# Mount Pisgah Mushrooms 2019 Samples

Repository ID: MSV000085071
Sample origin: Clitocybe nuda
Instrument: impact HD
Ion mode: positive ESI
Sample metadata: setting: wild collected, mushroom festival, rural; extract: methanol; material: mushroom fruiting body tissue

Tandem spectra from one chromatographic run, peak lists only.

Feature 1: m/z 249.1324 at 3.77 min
Product m/z,I(rel)
79.0212,0.096
81.0373,0.216
91.0241,0.135
95.0548,0.102
97.0089,0.089
109.0365,0.169
121.0132,0.119
131.0579,0.089
135.0556,0.144
137.0342,1.000
139.0240,0.160
169.0417,0.108
179.1100,0.203
198.1039,0.111

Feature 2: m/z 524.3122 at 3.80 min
Product m/z,I(rel)
127.0059,0.126
145.0184,0.153
186.0850,0.045
281.1181,0.056
291.1035,0.034
309.1146,0.057
403.2346,0.035
421.2457,0.850
422.2490,0.246
423.2498,0.076
478.3055,0.039
480.3211,1.000
481.3246,0.315
482.3241,0.086

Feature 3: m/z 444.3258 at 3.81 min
Product m/z,I(rel)
84.0492,0.126
86.0648,1.000
116.0429,0.114
118.0586,0.153
130.0605,0.126
132.0757,0.716
139.0871,0.143
198.1298,0.131
198.1657,0.543
244.1384,0.301
244.1753,0.188
256.1753,0.178
277.2013,0.191
442.3058,0.153

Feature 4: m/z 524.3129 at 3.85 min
Product m/z,I(rel)
127.0058,0.182
145.0185,0.181
184.0694,0.065
185.0771,0.076
186.0849,0.116
230.0787,0.060
281.1181,0.057
309.1148,0.059
421.2456,0.776
422.2487,0.234
478.3121,0.075
480.3211,1.000
481.3247,0.303
482.3221,0.079

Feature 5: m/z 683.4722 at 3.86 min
Product m/z,I(rel)
351.2045,0.437
352.2077,0.099
353.2201,1.000
354.2233,0.212
355.1948,0.021
355.2300,0.032

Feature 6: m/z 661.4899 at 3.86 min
Product m/z,I(rel)
109.0724,0.182
139.0854,0.093
155.0831,1.000
173.0955,0.631
174.0984,0.086
184.0531,0.109
195.1172,0.145
275.1862,0.164
277.2015,0.550
278.2050,0.137
293.1982,0.245
295.2141,0.371
351.2065,0.126
353.2198,0.111

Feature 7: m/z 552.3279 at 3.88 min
Product m/z,I(rel)
86.0648,0.033
104.0778,0.192
124.9731,0.047
127.0062,0.038
184.0524,1.000
185.0562,0.079
185.0758,0.048
258.0952,0.033
421.2453,0.083
510.3316,0.043
512.3480,0.222
534.3144,0.073
550.3111,0.035
552.3271,0.122

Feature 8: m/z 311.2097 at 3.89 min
Product m/z,I(rel)
79.0218,0.595
81.0376,0.853
93.0390,1.000
95.0547,0.813
105.0403,0.596
107.0564,0.888
109.0727,0.636
121.0742,0.605
125.0689,0.668
131.0593,0.710
133.0742,0.604
145.0765,0.650
275.1860,0.849
293.1983,0.626

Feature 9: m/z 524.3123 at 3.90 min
Product m/z,I(rel)
127.0058,0.168
145.0182,0.171
263.1061,0.070
281.1187,0.094
291.1034,0.062
309.1142,0.088
403.2345,0.053
421.2454,0.965
422.2490,0.275
423.2469,0.069
480.3214,1.000
481.3245,0.331
482.3236,0.084
524.3138,0.034

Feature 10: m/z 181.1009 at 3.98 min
Product m/z,I(rel)
77.0063,0.233
79.0218,0.217
91.0232,0.762
93.0394,0.397
95.0170,0.306
97.0343,0.505
105.0414,0.422
107.0567,0.336
111.0155,0.830
125.0331,1.000
130.0509,0.292
135.0551,0.517
135.0923,0.236
145.0771,0.228

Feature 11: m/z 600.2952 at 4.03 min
Product m/z,I(rel)
99.0501,0.030
151.0878,0.471
152.0910,0.048
177.1059,0.072
184.0530,0.030
275.1861,0.083
276.1907,0.021
293.1982,1.000
294.2018,0.202
295.2073,0.027
455.2527,0.029

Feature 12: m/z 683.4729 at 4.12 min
Product m/z,I(rel)
335.2089,0.039
351.2047,0.237
352.2081,0.051
353.2205,1.000
354.2238,0.216
355.2266,0.028

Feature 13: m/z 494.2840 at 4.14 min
Product m/z,I(rel)
93.0390,0.074
95.0552,0.096
107.0567,0.062
121.0741,0.066
135.0910,0.063
147.0930,0.054
149.1086,0.062
184.0533,0.065
243.1943,0.086
261.2060,0.148
304.2503,0.186
317.2355,0.104
335.2472,1.000
336.2506,0.221

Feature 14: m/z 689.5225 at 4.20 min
Product m/z,I(rel)
184.0522,0.283
195.1179,0.224
227.1468,0.837
274.2610,0.303
277.2014,0.366
293.1977,0.245
295.2143,0.409
333.1923,0.188
349.1885,0.298
351.2051,0.498
353.2195,0.254
362.2208,0.177
367.2376,0.251
381.2162,1.000

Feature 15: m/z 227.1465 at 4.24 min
Product m/z,I(rel)
67.0202,0.244
71.0151,1.000
77.0049,0.142
79.0220,0.439
81.0373,0.719
91.0225,0.348
93.0394,0.519
95.0544,0.523
97.0358,0.144
105.0399,0.451
107.0568,0.384
117.0424,0.144
131.0592,0.303
135.0916,0.263

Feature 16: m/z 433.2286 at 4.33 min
Product m/z,I(rel)
136.0361,1.000
137.0204,0.246
414.2788,0.032

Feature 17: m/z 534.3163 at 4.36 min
Product m/z,I(rel)
86.0648,0.038
104.0775,0.157
124.9732,0.041
184.0524,1.000
185.0555,0.054
188.0503,0.026
516.3066,0.021
534.3152,0.113

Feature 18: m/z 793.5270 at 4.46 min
Product m/z,I(rel)
165.1412,0.036
184.0519,0.031
333.1935,0.095
335.2089,0.886
336.2122,0.185
337.2234,0.096
409.2491,0.069
425.2982,0.053
479.2743,0.033
481.2888,0.769
482.2922,0.224
483.3037,1.000
484.3076,0.254
485.3097,0.031

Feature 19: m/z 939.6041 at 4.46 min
Product m/z,I(rel)
165.1415,0.067
184.0529,0.123
277.2047,0.065
425.3002,0.130
426.3017,0.042
443.3114,0.055
479.2747,0.065
480.3260,0.053
481.2875,0.315
482.2909,0.102
483.3036,1.000
484.3075,0.315
485.3122,0.041
896.6100,0.038

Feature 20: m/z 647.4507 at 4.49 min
Product m/z,I(rel)
333.1933,0.286
334.1968,0.060
335.2089,1.000
336.2123,0.199
337.2221,0.079

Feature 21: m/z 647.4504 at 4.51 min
Product m/z,I(rel)
333.1931,0.179
334.1961,0.037
335.2088,1.000
336.2124,0.197
337.2239,0.188
338.2274,0.027

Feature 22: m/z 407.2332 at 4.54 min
Product m/z,I(rel)
93.0390,0.115
95.0545,0.093
107.0559,0.118
121.0739,0.114
123.0891,0.082
130.0237,0.167
147.0915,0.081
148.0356,0.113
157.0774,0.113
159.0938,0.129
184.0518,0.098
389.2756,0.107
391.2513,0.124
407.2328,1.000

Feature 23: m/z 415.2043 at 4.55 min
Product m/z,I(rel)
91.0232,0.045
107.0564,0.110
119.0579,1.000
120.0614,0.103
133.0396,0.027
135.0546,0.158

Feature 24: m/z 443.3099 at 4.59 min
Product m/z,I(rel)
69.0356,0.074
81.0375,0.078
86.0650,0.446
95.0552,0.109
109.0725,0.076
123.0903,0.072
132.0759,0.605
133.0784,0.076
173.0743,0.072
315.2202,1.000
316.2231,0.217
397.3040,0.115
441.3010,0.087
443.3125,0.098

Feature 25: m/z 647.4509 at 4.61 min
Product m/z,I(rel)
279.2183,0.066
297.2299,0.087
331.1773,0.022
335.2091,1.000
336.2125,0.194
337.2246,0.791
338.2281,0.116

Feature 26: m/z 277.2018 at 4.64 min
Product m/z,I(rel)
79.0214,0.423
81.0374,0.433
91.0229,0.603
93.0392,1.000
95.0551,0.544
105.0412,0.654
107.0567,0.679
119.0584,0.467
133.0751,0.527
135.0905,0.447
147.0927,0.396
163.0891,0.670
165.1048,0.431
277.2011,0.561

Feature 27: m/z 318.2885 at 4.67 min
Product m/z,I(rel)
81.0382,0.135
93.0385,0.142
95.0537,0.197
121.0729,0.092
252.2515,0.233
254.2688,0.212
256.2484,0.089
264.2545,0.308
270.2650,0.357
271.2673,0.109
282.2653,1.000
283.2665,0.140
300.2787,0.348
318.2868,0.258

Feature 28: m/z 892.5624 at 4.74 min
Product m/z,I(rel)
88.0079,0.049
106.0209,0.093
154.9865,0.095
172.9990,0.061
245.2110,0.043
260.0385,0.056
263.2221,0.163
337.2634,1.000
338.2662,0.218
350.2595,0.087
417.2331,0.099
504.2687,0.121
522.2799,0.264
523.2822,0.077

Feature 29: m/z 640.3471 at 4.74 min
Product m/z,I(rel)
122.0329,0.101
140.0452,0.108
152.0465,0.068
170.0587,0.065
188.0711,0.299
206.0833,0.074
220.0190,0.108
294.0607,0.080
333.1926,0.137
337.2634,1.000
338.2670,0.229
538.2900,0.171
556.3013,0.392
557.3046,0.112

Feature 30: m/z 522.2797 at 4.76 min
Product m/z,I(rel)
81.0374,0.047
88.0076,0.106
95.0548,0.078
98.9540,0.118
106.0205,0.107
109.0720,0.054
154.9861,0.130
172.9991,0.181
184.0524,0.191
245.2099,0.061
263.2224,0.122
337.2632,1.000
338.2660,0.268
350.2585,0.139

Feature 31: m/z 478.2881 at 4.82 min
Product m/z,I(rel)
81.0375,0.029
95.0548,0.045
98.9541,0.026
109.0723,0.033
121.0740,0.024
154.9868,0.038
172.9992,0.029
216.0447,0.029
263.2219,0.047
306.2668,0.181
307.2704,0.035
337.2631,1.000
338.2664,0.228
339.2696,0.031

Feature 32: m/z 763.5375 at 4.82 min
Product m/z,I(rel)
132.0763,0.074
184.0524,0.142
277.2012,0.064
337.2634,0.087
391.2385,0.477
392.2411,0.130
393.2532,1.000
394.2560,0.227
444.2770,0.427
445.2808,0.095
447.2698,0.078
448.2991,0.372
449.2992,0.121
760.5110,0.056

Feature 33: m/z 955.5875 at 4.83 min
Product m/z,I(rel)
216.0447,0.046
263.2224,0.042
306.2674,0.057
337.2636,0.859
338.2668,0.182
339.2693,0.025
417.2339,0.044
460.2774,0.269
461.2805,0.067
478.2886,1.000
479.2920,0.254
480.2940,0.045

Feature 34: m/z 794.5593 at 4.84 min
Product m/z,I(rel)
104.0779,0.323
184.0522,0.397
333.1931,0.208
337.2636,1.000
338.2678,0.271
423.2684,0.160
478.2886,0.461
481.2903,0.251
483.2463,0.279
483.3038,0.155
485.3198,0.285
520.3370,0.496
521.3409,0.191
542.3196,0.328

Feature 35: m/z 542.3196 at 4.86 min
Product m/z,I(rel)
86.0648,0.046
104.0776,0.338
105.0806,0.024
146.9572,0.199
184.0522,0.035
337.2629,0.125
338.2667,0.036
439.2161,0.025
483.2440,1.000
484.2474,0.284
485.2506,0.047
542.3199,0.156

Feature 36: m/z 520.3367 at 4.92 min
Product m/z,I(rel)
86.0649,0.051
104.0776,0.222
124.9729,0.051
184.0525,1.000
185.0558,0.065
258.0963,0.023
337.2629,0.043
502.3244,0.046
520.3362,0.166

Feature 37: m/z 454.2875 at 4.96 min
Product m/z,I(rel)
95.0552,0.029
98.9545,0.025
154.9861,0.048
239.2202,0.029
282.2658,0.147
283.2693,0.042
313.2621,1.000
314.2653,0.204
315.2692,0.027
337.2628,0.061

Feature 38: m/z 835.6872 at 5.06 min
Product m/z,I(rel)
95.0551,0.183
109.0720,0.102
137.1068,0.165
173.1107,0.121
184.0520,0.140
209.1343,0.113
279.2178,0.866
280.2217,0.166
375.3175,0.130
387.3178,0.110
389.3341,0.132
555.4382,0.102
557.4547,0.187
835.6863,1.000

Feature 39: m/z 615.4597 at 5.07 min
Product m/z,I(rel)
301.2010,0.124
302.2040,0.027
319.2127,1.000
320.2161,0.200
321.2184,0.026

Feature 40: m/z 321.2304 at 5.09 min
Product m/z,I(rel)
95.0548,0.039
109.0357,0.100
119.0580,0.026
123.0533,0.478
124.0572,0.039
135.0546,0.072
137.0700,0.033
179.1216,1.000
180.1250,0.113
193.1383,0.029
265.1648,0.319
266.1679,0.043
303.2199,0.044
321.2306,0.345

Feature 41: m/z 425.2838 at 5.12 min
Product m/z,I(rel)
107.0577,0.071
120.0534,0.150
132.0755,0.083
133.0755,0.080
157.0773,0.073
159.0934,0.078
166.0637,0.110
183.0963,0.079
199.0929,0.077
227.1246,0.071
376.2755,0.137
377.2776,0.083
407.2867,0.152
425.2809,1.000

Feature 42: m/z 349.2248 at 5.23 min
Product m/z,I(rel)
81.0379,0.020
83.0522,0.024
121.0708,0.016
133.0774,0.036
134.0765,0.017
149.0373,0.017
149.1084,0.022
152.0435,0.017
164.0930,0.018
302.2373,0.025
333.1580,0.021
347.2094,0.017
347.2463,0.020
349.2243,1.000

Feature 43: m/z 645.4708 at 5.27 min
Product m/z,I(rel)
216.1404,0.026
317.1972,0.100
349.2253,0.460
350.2283,0.099
351.2406,1.000
352.2440,0.206
353.2012,0.025
353.2477,0.027

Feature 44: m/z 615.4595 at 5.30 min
Product m/z,I(rel)
317.1968,0.156
318.2006,0.034
319.2127,1.000
320.2161,0.195
321.2190,0.022

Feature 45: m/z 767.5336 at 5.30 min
Product m/z,I(rel)
184.0520,0.036
319.2130,0.152
320.2169,0.076
367.2354,0.024
407.2898,0.019
423.2690,0.020
425.2975,0.067
447.2824,0.026
467.3086,0.027
468.3130,0.038
748.5382,0.069
749.5405,0.027
765.5087,0.037
767.5317,1.000

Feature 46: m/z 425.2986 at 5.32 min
Product m/z,I(rel)
173.0738,0.290
191.0860,0.181
199.0927,0.306
201.1081,0.251
217.1039,0.187
255.1223,0.172
265.1439,0.324
267.1597,0.199
281.1395,0.200
283.1553,0.255
399.3176,0.183
407.2872,1.000
408.2906,0.286
425.2983,0.244

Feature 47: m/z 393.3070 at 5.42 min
Product m/z,I(rel)
157.0776,0.531
195.0965,0.357
208.1047,0.183
209.1134,0.403
221.1143,0.176
223.1305,0.359
234.1234,0.202
235.1310,0.568
236.1375,0.182
249.1480,1.000
250.1549,0.818
251.1623,0.604
375.2956,0.898
376.3001,0.274

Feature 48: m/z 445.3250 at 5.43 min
Product m/z,I(rel)
81.0382,0.093
93.0393,0.072
95.0551,0.095
105.0410,0.070
107.0562,0.084
120.0533,1.000
121.0576,0.073
135.0909,0.109
145.0770,0.112
166.0637,0.480
243.1228,0.098
399.3208,0.070
409.3047,0.069
425.2959,0.072

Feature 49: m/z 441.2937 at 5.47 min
Product m/z,I(rel)
161.0730,0.091
175.0899,0.133
189.1068,0.103
203.0880,0.107
217.1036,0.166
225.1459,0.190
243.1576,0.141
253.1434,0.144
271.1550,0.421
272.1580,0.080
317.1624,1.000
318.1655,0.267
371.2125,0.084
425.2979,0.105

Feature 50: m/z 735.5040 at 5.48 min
Product m/z,I(rel)
184.0518,0.034
277.2009,0.011
293.1971,0.010
335.2078,0.046
367.2373,0.045
368.2430,0.009
383.2325,0.011
391.2375,0.030
423.2653,0.044
424.2665,0.012
625.3907,0.013
732.4745,0.024
733.4882,0.224
735.5045,1.000

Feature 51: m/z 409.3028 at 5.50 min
Product m/z,I(rel)
131.0594,0.662
145.0767,0.837
157.0780,0.786
183.0954,0.887
185.1111,0.561
195.0963,0.727
197.1130,0.806
209.1131,0.572
211.1294,0.588
223.1306,0.644
237.1474,0.672
363.2958,0.611
391.2906,1.000
409.3034,0.795

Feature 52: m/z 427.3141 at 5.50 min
Product m/z,I(rel)
133.0752,0.798
145.0760,1.000
147.0923,0.880
157.0778,0.744
159.0931,0.657
173.0739,0.771
183.0956,0.688
185.1117,0.581
197.1122,0.706
237.1479,0.629
267.1603,0.752
285.1711,0.694
391.2916,0.778
409.3030,0.794

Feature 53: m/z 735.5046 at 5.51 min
Product m/z,I(rel)
133.0600,0.009
184.0520,0.028
335.2096,0.027
367.2364,0.033
379.2353,0.008
383.2344,0.009
391.2389,0.023
423.2657,0.028
424.2699,0.010
467.3085,0.007
607.3819,0.007
732.4754,0.018
733.4878,0.108
735.5049,1.000

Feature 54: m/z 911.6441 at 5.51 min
Product m/z,I(rel)
465.2930,0.146
466.2954,0.073
467.3086,1.000
468.3119,0.311
469.3151,0.051

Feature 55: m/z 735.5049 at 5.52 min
Product m/z,I(rel)
184.0526,0.032
335.2087,0.037
336.2123,0.008
367.2370,0.046
368.2407,0.009
383.2350,0.008
391.2387,0.027
423.2656,0.037
424.2695,0.009
437.2951,0.009
625.3965,0.007
732.4784,0.023
733.4858,0.108
735.5047,1.000

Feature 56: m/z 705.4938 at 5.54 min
Product m/z,I(rel)
184.0518,0.024
335.2107,0.035
351.2046,0.014
353.2211,0.091
354.2241,0.022
391.2371,0.026
409.2496,0.072
410.2555,0.019
611.4662,0.020
702.4645,0.070
703.4775,0.694
705.4926,1.000

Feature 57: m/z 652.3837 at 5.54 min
Product m/z,I(rel)
109.0723,0.227
155.0828,0.099
173.0955,0.100
184.0516,0.101
249.1334,0.114
319.2130,0.095
321.2285,0.118
351.2442,0.110
353.2231,0.097
355.2133,0.138
467.3688,1.000
468.3722,0.251
649.4552,0.663
650.4538,0.265

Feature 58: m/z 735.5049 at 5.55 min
Product m/z,I(rel)
184.0521,0.012
335.2098,0.039
336.2115,0.009
367.2375,0.045
368.2395,0.009
391.2392,0.029
392.2413,0.007
423.2659,0.039
424.2695,0.012
437.2978,0.008
635.4177,0.007
732.4745,0.021
733.4867,0.072
735.5048,1.000

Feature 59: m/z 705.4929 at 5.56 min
Product m/z,I(rel)
184.0517,0.013
277.2012,0.011
335.2088,0.021
351.2039,0.011
353.2203,0.032
391.2393,0.016
405.2911,0.014
409.2484,0.042
410.2522,0.013
611.4646,0.013
702.4651,0.046
703.4775,0.465
705.4935,1.000

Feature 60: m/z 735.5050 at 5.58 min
Product m/z,I(rel)
184.0516,0.008
229.1253,0.006
277.2014,0.006
335.2092,0.023
367.2360,0.036
368.2404,0.008
391.2387,0.018
423.2667,0.029
424.2706,0.012
595.3849,0.007
635.4145,0.008
732.4759,0.013
733.4865,0.051
735.5048,1.000
